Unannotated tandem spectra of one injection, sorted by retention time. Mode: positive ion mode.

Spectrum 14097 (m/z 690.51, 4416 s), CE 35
MZ	INTENSITY
381.1746	2.0
440.5386	2.4
457.9901	3.5
528.2446	2.5
549.6113	100.0
654.3129	4.4
672.2081	5.7
673.5507	2.7

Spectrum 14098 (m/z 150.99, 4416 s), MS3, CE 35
MZ	INTENSITY
79.1432	36.4
106.7803	91.9
122.9314	100.0

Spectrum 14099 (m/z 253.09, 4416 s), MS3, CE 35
MZ	INTENSITY
166.1438	100.0

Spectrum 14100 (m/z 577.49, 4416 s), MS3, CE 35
MZ	INTENSITY
163.1730	14.7
175.1823	16.5
177.3217	6.2
179.0795	13.4
239.0409	42.0
247.2163	31.0
265.2744	100.0
267.1140	28.1
303.6414	7.6
321.2979	24.9
343.0940	4.8
484.3719	7.6
503.6629	29.1
521.3088	5.5

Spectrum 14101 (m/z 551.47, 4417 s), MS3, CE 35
MZ	INTENSITY
165.1747	9.1
239.0953	100.0
266.9765	7.9
269.5172	27.1
314.2967	18.4
315.4633	17.9

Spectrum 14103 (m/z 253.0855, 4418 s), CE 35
MZ	INTENSITY
128.9430	10.0
150.9485	100.0
167.0484	4.0
179.0916	3.1
184.9773	2.3
197.2053	5.1
225.0629	11.4
235.1586	2.8
238.1327	20.0
239.1399	5.4
251.1681	3.2

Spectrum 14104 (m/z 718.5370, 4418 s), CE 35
MZ	INTENSITY
577.0831	31.2
577.7122	100.0

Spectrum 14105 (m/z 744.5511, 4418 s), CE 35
MZ	INTENSITY
603.5562	100.0

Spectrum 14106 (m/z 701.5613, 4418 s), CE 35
MZ	INTENSITY
266.2662	9.9
364.3470	100.0
365.2576	53.3
460.3420	5.0
508.3681	3.3
523.6400	3.7
560.3525	4.7
564.7885	6.5
613.6208	3.9
663.3597	3.6
665.4401	3.2
682.4470	5.9
683.3859	30.4
684.3864	6.9

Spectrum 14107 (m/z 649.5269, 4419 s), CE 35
MZ	INTENSITY
184.1014	39.7
393.1117	3.0
399.4438	2.3
421.3859	4.8
446.3307	2.8
487.3818	100.0
488.4569	30.8
522.9808	4.7
575.2332	2.7
586.7693	3.9
610.8316	5.8
631.5632	16.3
632.7737	9.7

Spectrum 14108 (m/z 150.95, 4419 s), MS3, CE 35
MZ	INTENSITY
79.0415	100.0

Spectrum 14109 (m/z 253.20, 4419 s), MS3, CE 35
MZ	INTENSITY
151.1182	100.0

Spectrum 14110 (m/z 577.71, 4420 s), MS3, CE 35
MZ	INTENSITY
184.9175	17.7
221.3027	10.9
237.3580	10.5
239.1369	100.0
265.3121	90.8
267.0599	13.5
384.7398	10.6
503.9693	51.7
556.7426	9.3
559.7425	42.3

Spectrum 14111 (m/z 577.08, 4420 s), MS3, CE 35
MZ	INTENSITY
177.1870	13.6
187.0837	5.0
209.4835	4.7
219.0516	4.9
237.2481	7.6
238.5196	15.5
239.1894	9.7
246.6420	7.9
247.2763	47.5
265.3442	100.0
321.4283	7.0
323.1904	5.7
339.5700	8.9
503.6359	15.8

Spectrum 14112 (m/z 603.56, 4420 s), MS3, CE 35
MZ	INTENSITY
245.5057	7.3
246.9476	7.5
265.3691	100.0
321.3236	25.0
323.2773	5.2
327.7589	10.7
339.2018	15.3
511.6737	26.2
529.1103	5.2
529.8066	17.4

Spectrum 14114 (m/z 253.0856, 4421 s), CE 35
MZ	INTENSITY
103.0316	3.1
128.9097	14.8
151.0649	100.0
152.0377	8.8
167.0107	5.5
168.9698	3.8
179.0085	6.1
182.0676	2.7
183.1995	6.9
194.1287	3.1
197.0828	9.3
225.0610	18.2
237.9691	21.4
239.1097	3.3

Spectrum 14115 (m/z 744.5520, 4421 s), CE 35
MZ	INTENSITY
603.6326	100.0

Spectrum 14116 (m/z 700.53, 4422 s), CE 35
MZ	INTENSITY
266.2361	13.4
337.3264	31.3
364.3292	100.0
654.2932	2.4
665.1691	3.0
682.7000	6.6

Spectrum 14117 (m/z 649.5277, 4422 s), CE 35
MZ	INTENSITY
184.0361	57.3
311.2001	7.3
325.2594	5.1
367.0003	4.2
461.8555	3.5
487.4564	100.0
488.1955	3.8
523.3514	3.1
526.6301	4.0
562.8820	8.2
583.5444	4.0
621.8718	3.2
631.5474	22.7
634.2173	3.8

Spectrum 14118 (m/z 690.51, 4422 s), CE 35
MZ	INTENSITY
219.1406	3.0
345.1984	2.3
549.6310	100.0
568.8200	2.6
615.3610	3.2
672.2245	3.5

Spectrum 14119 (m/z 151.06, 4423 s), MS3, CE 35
MZ	INTENSITY
107.0376	81.5
123.0493	100.0

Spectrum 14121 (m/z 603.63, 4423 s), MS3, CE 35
MZ	INTENSITY
189.3055	4.9
205.0341	6.9
223.3010	8.1
247.2462	24.4
265.2865	100.0
285.3381	7.6
289.2860	6.1
293.1046	2.7
303.0279	6.4
321.4774	27.1
337.3080	3.6
339.3014	11.0
493.8777	3.2
529.5320	16.3

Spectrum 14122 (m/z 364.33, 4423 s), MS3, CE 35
MZ	INTENSITY
266.4172	100.0

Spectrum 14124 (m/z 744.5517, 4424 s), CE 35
MZ	INTENSITY
603.0652	7.8
603.6697	100.0

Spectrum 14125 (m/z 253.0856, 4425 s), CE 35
MZ	INTENSITY
103.0646	4.2
128.9477	11.2
151.0385	100.0
152.0395	30.4
152.8834	3.3
168.1345	7.2
180.2074	5.0
205.9211	3.6
225.2518	13.0
226.1226	16.1
236.0863	6.7
238.1677	24.4
239.1455	17.8

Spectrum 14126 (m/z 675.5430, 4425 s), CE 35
MZ	INTENSITY
504.6035	9.1
507.2858	9.8
511.4598	10.1
519.5085	19.4
528.4986	20.1
555.8255	7.4
568.5298	12.8
598.9089	21.0
608.2247	7.4
609.8790	10.8
623.7548	23.2
630.3658	13.5
643.3927	29.3
657.4044	100.0

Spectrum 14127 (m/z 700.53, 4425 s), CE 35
MZ	INTENSITY
337.1580	17.3
364.2957	100.0
682.5461	8.2

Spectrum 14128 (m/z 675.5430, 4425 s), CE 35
MZ	INTENSITY
246.1536	52.3
275.1729	91.6
364.3689	49.0
389.4031	15.1
449.8974	29.6
476.2957	11.2
538.0418	100.0
543.1276	27.8
582.6982	14.9
630.2028	14.1
640.5932	59.2
657.5085	56.4
658.6043	13.1

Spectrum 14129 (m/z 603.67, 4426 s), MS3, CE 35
MZ	INTENSITY
247.3156	18.5
265.2897	100.0
321.5453	2.7
339.1839	16.7
417.6100	6.9
483.6452	2.5
511.5931	9.6
529.5141	25.7

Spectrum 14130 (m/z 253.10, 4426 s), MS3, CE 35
MZ	INTENSITY
128.9548	11.4
150.8715	100.0
155.1085	2.8
165.0072	7.3
168.6984	11.8
224.2775	2.6
225.0901	10.2
238.1138	34.4

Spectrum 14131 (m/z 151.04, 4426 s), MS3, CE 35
MZ	INTENSITY
122.9822	100.0

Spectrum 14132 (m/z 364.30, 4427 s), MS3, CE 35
MZ	INTENSITY
124.5831	3.3
195.1683	4.5
254.2465	4.4
266.4513	100.0

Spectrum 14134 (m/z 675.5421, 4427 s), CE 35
MZ	INTENSITY
335.2804	13.2
379.3901	5.6
396.0100	5.4
436.4421	17.9
452.4797	10.2
520.7028	9.8
524.5185	11.3
555.3946	12.7
595.3902	6.5
615.3127	6.7
635.9166	5.4
639.1141	6.5
652.9470	10.3
657.6091	100.0

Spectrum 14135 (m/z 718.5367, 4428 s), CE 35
MZ	INTENSITY
577.5413	100.0
578.5677	69.2

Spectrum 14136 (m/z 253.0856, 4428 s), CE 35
MZ	INTENSITY
83.9497	4.4
129.0650	11.8
150.9504	100.0
152.0069	43.4
153.0333	4.2
156.1091	6.2
185.1310	4.0
196.9575	8.9
225.1781	5.3
226.0593	6.6
236.2238	7.2
237.8435	37.1
238.9752	15.6
240.0973	10.4

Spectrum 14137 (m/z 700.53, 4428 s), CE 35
MZ	INTENSITY
266.1907	7.8
364.3082	100.0
394.2255	2.2
559.5175	4.6
568.9537	3.8
651.1905	2.3
665.4438	3.7
682.5059	13.2

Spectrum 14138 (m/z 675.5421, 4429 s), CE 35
MZ	INTENSITY
263.0227	20.5
341.3627	30.3
493.1247	22.0
525.3896	21.0
535.3068	14.4
548.1799	21.1
562.9012	33.6
593.3909	35.1
615.0941	19.6
619.5670	18.3
623.2498	16.0
657.4565	68.4
658.5703	100.0
659.6904	18.9

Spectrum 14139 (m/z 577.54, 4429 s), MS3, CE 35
MZ	INTENSITY
256.9915	100.0
265.3941	74.2
409.9272	48.8

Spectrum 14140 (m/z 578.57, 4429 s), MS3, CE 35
MZ	INTENSITY
216.2255	15.7
219.3552	7.9
221.0238	15.2
236.9651	9.3
238.9394	19.7
240.2194	12.1
247.1589	8.8
265.3558	100.0
266.3992	13.6
267.1565	3.5
285.5820	6.0
322.3107	6.4
323.3503	9.5
503.6693	13.2

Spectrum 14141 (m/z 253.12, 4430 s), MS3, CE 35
MZ	INTENSITY
129.0786	16.1
145.0458	6.6
151.0247	100.0
154.4657	17.4
166.4816	17.4
167.2086	5.3
169.0854	7.0
170.1959	12.7
225.1113	9.7
238.2032	7.9

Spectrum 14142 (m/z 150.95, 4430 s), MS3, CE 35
MZ	INTENSITY
107.0432	100.0
112.7803	19.4

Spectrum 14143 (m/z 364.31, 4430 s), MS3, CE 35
MZ	INTENSITY
159.7003	2.7
266.4066	100.0

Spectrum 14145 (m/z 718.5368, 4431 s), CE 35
MZ	INTENSITY
577.5731	100.0
578.6060	46.9

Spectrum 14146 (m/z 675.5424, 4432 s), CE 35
MZ	INTENSITY
257.9095	17.5
259.0064	9.8
365.3553	8.2
369.1454	6.4
377.0959	14.3
390.2516	8.2
512.9080	9.5
514.6609	17.1
545.3939	14.3
587.4041	8.3
622.2817	6.8
632.3848	8.8
645.7322	9.9
657.4102	100.0

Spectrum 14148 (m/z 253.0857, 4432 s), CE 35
MZ	INTENSITY
128.9770	5.1
131.1540	3.4
146.9842	3.2
150.9450	100.0
151.9177	15.2
166.9919	4.1
180.0108	4.7
184.9428	7.2
197.2321	2.9
225.1969	10.2
226.0476	8.7
236.2085	5.0
238.0735	17.9
239.0643	10.5

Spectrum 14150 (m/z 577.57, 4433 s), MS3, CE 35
MZ	INTENSITY
239.0947	37.4
246.8255	31.4
265.3331	100.0
321.2196	10.5
521.1481	6.0

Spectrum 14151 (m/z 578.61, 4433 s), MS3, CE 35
MZ	INTENSITY
181.2221	10.4
219.3396	23.1
221.4405	10.1
239.2132	55.4
240.3672	19.5
247.1199	44.3
248.4320	10.0
256.9633	20.0
265.3214	100.0
266.3649	25.8
297.7231	18.0
314.4925	9.4
322.6057	10.4
503.4644	15.8

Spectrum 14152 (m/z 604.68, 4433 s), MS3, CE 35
MZ	INTENSITY
178.1953	8.3
247.2696	27.4
247.9650	20.8
251.3672	3.2
265.3960	100.0
266.3161	49.4
304.1161	17.3
340.4410	34.4
530.7883	6.8
539.2914	7.9
542.3940	13.6
586.9648	12.7

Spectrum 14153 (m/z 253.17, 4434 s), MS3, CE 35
MZ	INTENSITY
107.9487	11.3
150.8371	100.0
183.3175	4.9
197.1772	12.2
225.3363	7.5
238.2110	40.8

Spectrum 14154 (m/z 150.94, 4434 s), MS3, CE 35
MZ	INTENSITY
106.9261	48.9
122.9479	100.0

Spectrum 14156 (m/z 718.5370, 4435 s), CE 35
MZ	INTENSITY
577.5550	100.0
578.6661	86.9

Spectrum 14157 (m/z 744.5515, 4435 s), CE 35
MZ	INTENSITY
603.3636	11.4
604.5620	100.0

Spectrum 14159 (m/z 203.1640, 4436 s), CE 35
MZ	INTENSITY
131.9253	4.4
142.8399	2.7
174.8995	2.7
182.0338	2.2
185.0495	100.0
185.9751	2.4
194.1476	6.8

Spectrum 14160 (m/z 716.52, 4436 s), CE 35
MZ	INTENSITY
575.5814	100.0
586.7820	2.3
654.8958	2.2
660.0234	2.4
699.2631	5.0
702.0633	2.3

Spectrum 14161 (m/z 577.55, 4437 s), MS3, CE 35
MZ	INTENSITY
175.0603	3.3
177.2100	6.8
181.0851	4.1
187.2995	10.2
219.3638	7.5
220.9727	5.8
237.1277	6.9
239.2723	7.5
247.3726	12.7
248.2396	5.7
265.2899	100.0
295.4183	3.5
321.2802	10.9
503.5771	6.5

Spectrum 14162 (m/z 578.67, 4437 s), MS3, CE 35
MZ	INTENSITY
164.8931	7.6
220.5541	7.8
239.1208	35.0
248.2495	31.5
265.0338	69.5
266.2088	100.0
304.2826	33.4
321.0315	21.2
323.3029	20.3
462.5922	32.6
503.6567	15.9
504.4160	30.6
522.9835	17.8

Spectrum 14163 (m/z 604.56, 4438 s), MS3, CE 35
MZ	INTENSITY
187.2872	6.6
191.0490	13.2
247.2159	18.6
248.2891	5.4
265.3456	100.0
266.5793	30.7
321.2631	9.8
322.5270	6.7
339.6213	5.8
512.5502	4.5
530.7563	18.2
531.9104	9.4

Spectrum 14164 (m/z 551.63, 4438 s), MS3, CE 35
MZ	INTENSITY
210.8855	18.4
221.4113	19.4
239.0564	100.0
477.6072	41.1

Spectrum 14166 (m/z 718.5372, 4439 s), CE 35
MZ	INTENSITY
576.9066	11.2
577.5729	100.0

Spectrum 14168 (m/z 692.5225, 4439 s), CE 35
MZ	INTENSITY
551.4782	100.0
667.6640	2.8
674.4959	2.4

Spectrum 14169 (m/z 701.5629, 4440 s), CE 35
MZ	INTENSITY
337.4012	21.2
362.4492	3.5
364.3216	100.0
365.3556	26.4
575.7785	2.8
576.4313	3.6
650.6421	2.1
673.6838	2.2
682.7844	8.4
683.5947	14.1

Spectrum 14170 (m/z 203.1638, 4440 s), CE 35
MZ	INTENSITY
120.1261	3.3
131.9659	5.8
145.1006	2.6
157.0931	2.1
175.0463	11.1
185.0293	100.0

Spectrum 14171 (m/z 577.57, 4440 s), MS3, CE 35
MZ	INTENSITY
205.1428	5.8
209.1595	7.0
221.1383	7.0
237.0743	6.8
238.5987	10.8
239.2539	16.7
247.3726	17.8
265.2743	100.0
266.2839	6.4
296.4666	4.2
303.4202	4.2
312.3968	4.8
321.4392	7.6
503.6700	15.0

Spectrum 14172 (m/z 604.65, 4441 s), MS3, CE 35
MZ	INTENSITY
247.2494	29.3
248.2818	12.2
265.2267	100.0
266.2976	39.2
321.7424	6.6
340.2617	14.8
512.9037	10.8
530.5759	34.7

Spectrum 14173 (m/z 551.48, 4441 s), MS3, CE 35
MZ	INTENSITY
211.0675	63.8
221.1184	9.7
238.5735	100.0
239.2737	95.4
266.9057	43.3
314.5251	70.9

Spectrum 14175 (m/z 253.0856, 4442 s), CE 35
MZ	INTENSITY
102.9324	5.3
104.9421	2.7
129.0891	16.2
150.9736	100.0
167.0953	11.8
169.1610	9.9
175.1929	4.1
185.0239	5.4
197.0405	8.2
217.2166	4.3
225.2559	15.0
235.1907	17.6
238.2117	35.8
239.0863	3.5

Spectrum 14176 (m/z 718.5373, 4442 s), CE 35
MZ	INTENSITY
577.5717	100.0

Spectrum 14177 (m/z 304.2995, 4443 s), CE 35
MZ	INTENSITY
91.0017	5.6
212.1750	100.0

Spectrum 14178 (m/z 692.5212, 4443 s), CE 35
MZ	INTENSITY
550.9051	8.6
551.6573	100.0
674.5748	2.4

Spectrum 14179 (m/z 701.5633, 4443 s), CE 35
MZ	INTENSITY
337.3145	13.8
338.3096	11.3
364.2746	100.0
365.4067	43.1
425.4165	2.0
587.5071	3.9
614.0692	2.0
682.5124	4.1
683.5295	23.5
684.4149	3.7

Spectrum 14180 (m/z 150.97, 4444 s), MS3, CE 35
MZ	INTENSITY
122.5071	100.0

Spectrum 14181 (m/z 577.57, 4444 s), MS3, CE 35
MZ	INTENSITY
191.0537	6.9
195.2146	6.0
237.3263	5.0
239.1287	46.0
247.1280	30.4
248.2551	5.4
249.2243	7.2
264.6425	14.6
265.3671	100.0
283.1964	5.5
297.4177	6.2
321.2347	10.1
503.7684	20.7
521.5652	8.7

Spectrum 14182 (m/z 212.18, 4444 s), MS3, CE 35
MZ	INTENSITY
68.8647	52.5
72.3391	36.0
83.2050	44.5
84.9993	33.1
96.9102	100.0
111.0949	22.9

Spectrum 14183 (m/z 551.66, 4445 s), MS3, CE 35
MZ	INTENSITY
217.5461	19.0
225.6886	13.0
239.0217	100.0
257.3789	12.8

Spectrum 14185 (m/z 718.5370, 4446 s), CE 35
MZ	INTENSITY
576.8734	11.9
577.5762	100.0

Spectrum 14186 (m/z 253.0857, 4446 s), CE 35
MZ	INTENSITY
103.0286	7.1
150.9315	100.0
151.9296	5.9
165.9231	3.9
174.1636	2.7
179.1477	5.6
182.1523	3.9
183.1380	6.7
197.1391	12.4
211.2083	5.7
217.0873	3.2
225.1423	32.7
237.7580	34.6
239.1540	7.8

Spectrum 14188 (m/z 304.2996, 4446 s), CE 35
MZ	INTENSITY
90.9758	100.0
135.9871	2.7
147.0693	3.4
220.1727	2.7
226.8599	3.4
247.1456	2.4
258.0529	4.5
262.8102	3.9
269.1062	2.7
286.0160	19.6
287.0367	14.3

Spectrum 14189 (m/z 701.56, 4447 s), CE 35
MZ	INTENSITY
337.3309	13.3
338.2872	11.9
364.3387	100.0
365.3275	40.5
427.7360	2.2
447.7047	2.1
507.7328	3.3
613.4327	3.0
641.6299	2.1
660.2565	2.7
664.8907	2.1
682.5309	4.7
683.4888	20.9
684.3608	2.7

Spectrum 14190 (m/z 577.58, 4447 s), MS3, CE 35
MZ	INTENSITY
187.1053	15.7
203.3808	9.7
219.0838	6.4
220.7732	4.9
239.2818	21.0
247.1559	11.7
265.1466	100.0
303.5007	26.8
313.6109	33.8
321.4542	11.7
423.9028	9.4
502.3268	4.4

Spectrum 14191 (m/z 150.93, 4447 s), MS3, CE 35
MZ	INTENSITY
107.0271	100.0
122.8896	68.5

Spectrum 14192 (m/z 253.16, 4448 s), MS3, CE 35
MZ	INTENSITY
151.0824	100.0
165.0104	25.3
179.0142	31.0

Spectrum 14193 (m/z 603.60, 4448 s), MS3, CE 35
MZ	INTENSITY
179.2442	4.1
191.4858	15.6
247.3370	34.9
265.2735	100.0
321.5134	8.8
339.3322	11.0
347.2326	2.7
361.2712	3.9
375.4514	3.8
399.6345	3.4
529.6623	11.5
567.6339	2.3

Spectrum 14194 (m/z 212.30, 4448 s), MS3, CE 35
MZ	INTENSITY
69.0090	38.6
82.9063	100.0
122.7116	50.2

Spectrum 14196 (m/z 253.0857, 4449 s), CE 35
MZ	INTENSITY
129.0119	8.9
150.9710	100.0
165.1118	7.5
175.1837	3.4
197.0637	7.8
207.1928	7.9
211.1832	3.8
217.1187	9.0
225.1585	22.4
226.1505	4.6
235.1912	18.6
238.0917	8.3
238.9977	3.5
251.2484	4.0

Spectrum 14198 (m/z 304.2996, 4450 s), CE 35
MZ	INTENSITY
90.9788	6.1
212.2016	100.0

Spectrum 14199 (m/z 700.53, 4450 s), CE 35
MZ	INTENSITY
337.3235	26.2
364.2802	100.0
682.6033	10.9

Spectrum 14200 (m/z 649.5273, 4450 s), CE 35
MZ	INTENSITY
184.0244	100.0
332.8145	6.1
407.1191	4.7
461.4357	13.3
631.4750	22.9

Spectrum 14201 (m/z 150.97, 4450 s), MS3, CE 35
MZ	INTENSITY
106.8905	100.0

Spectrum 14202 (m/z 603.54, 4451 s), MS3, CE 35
MZ	INTENSITY
247.2346	18.2
265.3810	100.0
303.2898	4.7
321.4558	7.4
323.4770	18.4
342.4681	5.7
443.9872	6.2

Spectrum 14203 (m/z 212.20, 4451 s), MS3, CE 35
MZ	INTENSITY
71.9109	23.6
82.9677	100.0
94.8418	59.5

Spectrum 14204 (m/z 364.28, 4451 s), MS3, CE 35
MZ	INTENSITY
266.2570	100.0
352.1694	4.2

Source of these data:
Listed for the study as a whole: food metagenome, blank sample
MS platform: LTQ-FT (Thermo Fisher Scientific)
Run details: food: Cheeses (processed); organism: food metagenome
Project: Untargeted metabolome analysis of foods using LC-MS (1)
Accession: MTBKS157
